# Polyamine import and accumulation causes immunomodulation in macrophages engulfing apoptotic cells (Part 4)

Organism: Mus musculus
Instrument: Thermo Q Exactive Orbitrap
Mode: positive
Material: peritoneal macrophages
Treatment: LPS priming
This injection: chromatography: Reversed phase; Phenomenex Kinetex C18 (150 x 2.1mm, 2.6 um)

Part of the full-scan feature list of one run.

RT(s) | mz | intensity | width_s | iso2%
291 | 83.063 | 1.0e5 | 4 | -
291 | 191.001 | 6.7e4 | 7 | -
291 | 103.039 | 4.8e4 | 6 | -
291 | 137.082 | 4.9e4 | 3 | -
293 | 137.071 | 5.8e4 | 5 | -
293 | 193.999 | 4.7e4 | 2 | -
293 | 154.997 | 7.8e4 | 4 | -
293 | 111.067 | 5.7e4 | 8 | -
293 | 94.006 | 5.3e4 | 3 | -
293 | 179.493 | 6.7e4 | 3 | -
293 | 156.138 | 6.4e4 | 4 | -
293 | 217.154 | 6.3e4 | 4 | -
293 | 82.066 | 5.5e4 | 6 | -
293 | 255.944 | 5.3e4 | 2 | -
294 | 82.023 | 5.7e4 | 3 | -
294 | 86.024 | 5.4e4 | 4 | -
294 | 103.032 | 5.0e4 | 7 | -
294 | 152.947 | 5.9e4 | 6 | -
294 | 115.039 | 6.4e4 | 5 | -
294 | 111.024 | 6.2e4 | 5 | -
294 | 90.529 | 5.8e4 | 6 | -
294 | 182.951 | 5.7e4 | 5 | -
294 | 241.216 | 5.6e4 | 2 | -
295 | 141.953 | 6.2e4 | 2 | -
295 | 151.075 | 5.2e4 | 6 | -
295 | 141.055 | 4.5e4 | 2 | -
295 | 74.095 | 5.2e4 | 3 | -
295 | 116.082 | 4.9e4 | 6 | -
295 | 73.085 | 4.2e4 | 2 | -
295 | 288.918 | 5.4e4 | 4 | -
296 | 171.959 | 5.5e4 | 4 | -
296 | 167.982 | 5.5e4 | 3 | -
296 | 128.046 | 5.5e4 | 4 | -
296 | 331.915 | 5.4e4 | 3 | -
297 | 98.517 | 7.4e4 | 3 | -
297 | 302.914 | 4.6e4 | 3 | -
297 | 123.092 | 5.7e4 | 3 | -
297 | 159.149 | 5.2e4 | 1 | -
298 | 115.039 | 6.4e4 | 2 | -
298 | 137.096 | 5.5e4 | 13 | -
298 | 97.065 | 5.0e4 | 3 | -
299 | 255.943 | 6.3e4 | 4 | -
